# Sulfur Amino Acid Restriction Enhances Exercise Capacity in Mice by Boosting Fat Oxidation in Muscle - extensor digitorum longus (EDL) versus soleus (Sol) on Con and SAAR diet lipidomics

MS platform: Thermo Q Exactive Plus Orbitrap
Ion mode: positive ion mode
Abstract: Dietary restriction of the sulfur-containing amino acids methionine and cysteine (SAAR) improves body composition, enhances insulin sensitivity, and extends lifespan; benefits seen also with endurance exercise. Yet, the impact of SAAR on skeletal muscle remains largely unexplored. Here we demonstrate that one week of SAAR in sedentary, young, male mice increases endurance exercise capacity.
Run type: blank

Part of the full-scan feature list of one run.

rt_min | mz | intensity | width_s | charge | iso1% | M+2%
6.84 | 734.431 | 1.5e5 | 91 | - | - | -
6.84 | 614.389 | 1.4e5 | 69 | - | - | -
6.84 | 748.447 | 1.4e5 | 55 | - | - | -
6.84 | 265.216 | 1.4e5 | 39 | - | - | -
6.84 | 660.431 | 1.2e5 | 80 | - | - | -
6.84 | 618.421 | 1.1e5 | 88 | - | - | -
6.84 | 700.426 | 1.1e5 | 29 | - | - | -
6.84 | 555.277 | 1.0e5 | 70 | - | - | -
6.84 | 372.274 | 9.2e4 | 79 | - | - | -
6.84 | 776.442 | 9.0e4 | 47 | - | - | -
6.84 | 281.211 | 8.9e4 | 55 | - | - | -
6.84 | 291.195 | 8.7e4 | 53 | - | - | -
6.84 | 730.436 | 8.7e4 | 17 | - | - | -
6.84 | 656.437 | 8.7e4 | 46 | - | - | -
6.84 | 766.421 | 8.5e4 | 35 | - | - | -
6.84 | 788.478 | 8.1e4 | 26 | - | - | -
6.84 | 656.400 | 7.8e4 | 15 | - | - | -
6.84 | 762.426 | 7.7e4 | 35 | - | - | -
6.84 | 468.331 | 7.6e4 | 34 | - | - | -
6.84 | 521.315 | 7.3e4 | 62 | - | - | -
6.84 | 540.353 | 7.0e4 | 41 | - | - | -
6.84 | 820.468 | 6.8e4 | 34 | - | - | -
6.84 | 774.462 | 6.7e4 | 28 | - | - | -
6.87 | 678.367 | 2.3e5 | 28 | 1 | 46 | -
6.87 | 310.271 | 2.0e5 | 20 | - | - | -
6.87 | 602.389 | 1.9e5 | 72 | - | - | -
6.87 | 572.379 | 1.9e5 | 88 | - | - | -
6.87 | 706.400 | 1.5e5 | 64 | - | - | -
6.87 | 738.427 | 1.1e5 | 63 | - | - | -
6.87 | 562.394 | 1.0e5 | 85 | - | - | -
6.87 | 792.474 | 9.1e4 | 66 | - | - | -
6.87 | 346.310 | 8.0e4 | 12 | - | - | -
6.87 | 664.353 | 7.5e4 | 63 | - | - | -
6.87 | 716.457 | 6.9e4 | 18 | - | - | -
6.89 | 560.379 | 2.4e5 | 92 | - | - | -
6.89 | 600.431 | 1.9e5 | 20 | - | - | -
6.89 | 666.369 | 1.8e5 | 59 | - | - | -
6.89 | 692.421 | 1.5e5 | 76 | - | - | -
6.89 | 672.489 | 1.4e5 | 23 | - | - | -
6.89 | 644.400 | 1.4e5 | 70 | - | - | -
6.89 | 694.400 | 1.4e5 | 67 | - | - | -
6.89 | 688.426 | 1.3e5 | 73 | - | - | -
6.89 | 744.452 | 1.2e5 | 35 | - | - | -
6.89 | 736.447 | 1.2e5 | 63 | - | - | -
6.89 | 694.364 | 1.1e5 | 53 | - | - | -
6.89 | 628.405 | 1.0e5 | 63 | - | - | -
6.89 | 679.459 | 9.6e4 | 13 | - | - | -
6.89 | 806.489 | 7.9e4 | 34 | - | - | -
6.89 | 776.478 | 7.8e4 | 55 | - | - | -
6.89 | 266.084 | 7.0e4 | 17 | - | - | -
6.89 | 748.484 | 6.9e4 | 20 | - | - | -
6.92 | 574.395 | 1.9e5 | 86 | - | - | -
6.92 | 722.431 | 1.8e5 | 57 | - | - | -
6.92 | 680.385 | 1.7e5 | 73 | - | - | -
6.92 | 544.384 | 1.6e5 | 80 | - | - | -
6.92 | 477.289 | 1.5e5 | 25 | - | - | -
6.92 | 513.304 | 1.3e5 | 19 | - | - | -
6.92 | 764.442 | 1.2e5 | 66 | - | - | -
6.92 | 720.452 | 1.2e5 | 71 | - | - | -
6.92 | 600.410 | 1.1e5 | 79 | - | - | -
6.92 | 750.463 | 1.1e5 | 60 | - | - | -
6.92 | 672.431 | 1.0e5 | 70 | - | - | -
6.92 | 822.484 | 9.9e4 | 47 | - | - | -
6.92 | 718.400 | 9.1e4 | 58 | - | - | -
6.92 | 780.474 | 8.9e4 | 39 | - | - | -
6.92 | 432.331 | 8.3e4 | 22 | - | - | -
6.92 | 256.263 | 8.0e4 | 22 | - | - | -
6.92 | 598.395 | 7.9e4 | 63 | - | - | -
6.92 | 718.530 | 7.6e4 | 10 | - | - | -
6.92 | 834.484 | 7.4e4 | 31 | - | - | -
6.92 | 454.352 | 7.2e4 | 7 | - | - | -
6.92 | 754.422 | 7.1e4 | 13 | - | - | -
6.92 | 679.409 | 6.9e4 | 13 | - | - | -
6.92 | 850.479 | 6.8e4 | 10 | - | - | -
6.92 | 806.452 | 6.7e4 | 15 | - | - | -
6.92 | 353.232 | 6.6e4 | 32 | - | - | -
6.92 | 491.340 | 6.5e4 | 6 | - | - | -
6.94 | 486.342 | 2.1e5 | 94 | - | - | -
6.94 | 269.174 | 1.8e5 | 15 | - | - | -
6.94 | 640.462 | 1.4e5 | 12 | - | - | -
6.94 | 588.410 | 1.3e5 | 93 | - | - | -
6.94 | 778.458 | 1.2e5 | 88 | - | - | -
6.94 | 301.284 | 1.2e5 | 9 | - | - | -
6.94 | 340.357 | 1.1e5 | 25 | - | - | -
6.94 | 512.358 | 1.0e5 | 66 | - | - | -
6.94 | 836.500 | 7.7e4 | 7 | - | - | -
6.94 | 276.195 | 7.7e4 | 6 | - | - | -
6.94 | 426.321 | 7.5e4 | 35 | - | - | -
6.94 | 612.411 | 7.4e4 | 10 | - | - | -
6.96 | 750.426 | 1.1e5 | 70 | - | - | -
6.96 | 252.229 | 1.1e5 | 10 | - | - | -
6.96 | 263.200 | 8.8e4 | 75 | - | - | -
6.96 | 283.190 | 8.6e4 | 70 | - | - | -
6.96 | 613.319 | 7.6e4 | 9 | - | - | -
6.96 | 632.457 | 6.8e4 | 10 | - | - | -
6.99 | 311.185 | 2.1e5 | 25 | - | - | -
6.99 | 566.346 | 1.6e5 | 14 | 1 | 50 | -
6.99 | 586.395 | 1.4e5 | 77 | - | - | -
6.99 | 459.488 | 1.3e5 | 10 | - | - | -
6.99 | 483.235 | 1.1e5 | 15 | - | - | -
6.99 | 398.289 | 7.9e4 | 84 | - | - | -
6.99 | 588.431 | 6.1e4 | 7 | - | - | -
7.01 | 730.530 | 2.2e5 | 16 | 1 | 37 | -
7.01 | 353.078 | 1.8e5 | 7 | - | - | -
7.01 | 315.122 | 1.7e5 | 7 | - | - | -
7.01 | 442.352 | 1.3e5 | 67 | - | - | -
7.01 | 277.216 | 1.3e5 | 102 | - | - | -
7.01 | 630.478 | 1.1e5 | 17 | - | - | -
7.01 | 780.437 | 9.9e4 | 58 | - | - | -
7.01 | 279.195 | 7.8e4 | 34 | - | - | -
7.01 | 382.294 | 7.2e4 | 10 | - | - | -
7.01 | 881.590 | 7.1e4 | 7 | - | - | -
7.01 | 737.501 | 6.7e4 | 9 | - | - | -
7.04 | 664.390 | 2.4e5 | 70 | 1 | 33 | -
7.04 | 456.368 | 1.6e5 | 49 | - | - | -
7.04 | 412.320 | 1.3e5 | 10 | - | - | -
7.04 | 470.347 | 1.2e5 | 85 | - | - | -
7.04 | 383.278 | 1.2e5 | 13 | - | - | -
7.04 | 445.212 | 9.7e4 | 6 | - | - | -
7.04 | 293.174 | 7.9e4 | 20 | - | - | -
7.04 | 792.437 | 7.5e4 | 26 | - | - | -
7.04 | 524.306 | 7.0e4 | 17 | - | - | -
7.06 | 428.336 | 1.6e5 | 55 | - | - | -
7.06 | 320.206 | 1.6e5 | 10 | - | - | -
7.06 | 263.164 | 1.5e5 | 29 | - | - | -
7.06 | 704.457 | 1.0e5 | 73 | - | - | -
7.06 | 837.564 | 8.5e4 | 9 | - | - | -
7.06 | 860.080 | 8.4e4 | 7 | - | - | -
7.06 | 575.362 | 8.2e4 | 75 | - | - | -
7.06 | 746.431 | 8.1e4 | 44 | - | - | -
7.06 | 420.237 | 7.8e4 | 14 | - | - | -
7.06 | 388.305 | 6.8e4 | 23 | - | - | -
7.08 | 734.525 | 1.6e5 | 14 | - | - | -
7.08 | 272.258 | 1.2e5 | 23 | - | - | -
7.08 | 293.211 | 1.2e5 | 69 | - | - | -
7.08 | 463.136 | 9.0e4 | 17 | - | - | -
7.08 | 696.380 | 6.8e4 | 19 | - | - | -
7.08 | 351.252 | 6.7e4 | 25 | - | - | -
7.08 | 456.352 | 6.5e4 | 9 | - | - | -
7.11 | 508.384 | 2.2e5 | 14 | - | - | -
7.11 | 500.358 | 2.0e5 | 82 | - | - | -
7.11 | 556.384 | 1.6e5 | 63 | - | - | -
7.11 | 794.452 | 1.4e5 | 45 | - | - | -
7.11 | 690.442 | 1.4e5 | 70 | - | - | -
7.11 | 441.154 | 1.3e5 | 22 | - | - | -
7.11 | 671.787 | 1.1e5 | 13 | 3 | 127 | -
7.11 | 674.447 | 1.1e5 | 77 | - | - | -
7.11 | 482.368 | 9.8e4 | 17 | - | - | -
7.11 | 632.436 | 9.8e4 | 86 | - | - | -
7.11 | 614.426 | 9.8e4 | 64 | - | - | -
7.11 | 764.478 | 9.7e4 | 44 | - | - | -
7.11 | 746.468 | 9.3e4 | 57 | - | - | -
7.11 | 540.389 | 7.6e4 | 46 | - | - | -
7.11 | 454.352 | 7.1e4 | 19 | - | - | -
7.11 | 305.247 | 7.0e4 | 9 | - | - | -
7.11 | 440.336 | 6.4e4 | 22 | - | - | -
7.13 | 345.274 | 2.1e5 | 16 | - | - | -
7.13 | 464.358 | 1.5e5 | 14 | - | - | -
7.13 | 954.638 | 1.4e5 | 14 | 2 | 110 | -
7.13 | 630.421 | 1.3e5 | 70 | - | - | -
7.13 | 514.374 | 1.3e5 | 87 | - | - | -
7.13 | 657.112 | 1.3e5 | 14 | 3 | 104 | -
7.13 | 558.400 | 1.3e5 | 80 | - | - | -
7.13 | 878.046 | 1.2e5 | 19 | - | - | -
7.13 | 440.279 | 1.2e5 | 22 | - | - | -
7.13 | 528.389 | 1.2e5 | 80 | - | - | -
7.13 | 762.463 | 1.2e5 | 63 | - | - | -
7.13 | 414.321 | 1.0e5 | 95 | - | - | -
7.13 | 788.572 | 1.0e5 | 9 | - | - | -
7.13 | 307.247 | 1.0e5 | 14 | - | - | -
7.13 | 976.651 | 1.0e5 | 12 | 2 | 108 | -
7.13 | 572.416 | 1.0e5 | 71 | - | - | -
7.13 | 658.452 | 7.4e4 | 64 | - | - | -
7.13 | 296.230 | 7.4e4 | 20 | - | - | -
7.13 | 686.463 | 7.1e4 | 9 | 3 | 138 | -
7.13 | 521.316 | 6.5e4 | 16 | - | - | -
7.16 | 932.625 | 2.0e5 | 14 | 2 | 107 | -
7.16 | 642.437 | 1.7e5 | 14 | 3 | 102 | -
7.16 | 317.171 | 1.6e5 | 20 | - | - | -
7.16 | 334.310 | 1.4e5 | 9 | - | - | -
7.16 | 299.161 | 9.4e4 | 9 | - | - | -
7.16 | 702.499 | 8.4e4 | 9 | - | - | -
7.16 | 420.331 | 8.2e4 | 10 | - | - | -
7.16 | 716.458 | 7.8e4 | 17 | - | - | -
7.18 | 910.612 | 2.4e5 | 14 | 2 | 103 | -
7.18 | 394.177 | 2.0e5 | 20 | - | - | -
7.18 | 627.761 | 1.7e5 | 14 | 3 | 105 | -
7.18 | 256.299 | 1.2e5 | 9 | - | - | -
7.18 | 370.331 | 9.7e4 | 7 | - | - | -
7.18 | 955.641 | 8.2e4 | 9 | - | - | -
7.18 | 342.300 | 6.8e4 | 6 | - | - | -
7.18 | 309.242 | 6.6e4 | 49 | - | - | -
7.18 | 432.331 | 5.9e4 | 12 | - | - | -
7.21 | 279.192 | 2.0e5 | 10 | - | - | -
7.21 | 488.235 | 1.9e5 | 17 | - | - | -
7.21 | 598.411 | 1.9e5 | 13 | 3 | 92 | -
7.21 | 613.086 | 1.8e5 | 14 | 3 | 79 | -
7.21 | 583.735 | 1.6e5 | 16 | 3 | 78 | -
7.21 | 569.060 | 1.3e5 | 12 | 3 | 96 | -
7.21 | 286.274 | 1.2e5 | 14 | - | - | -
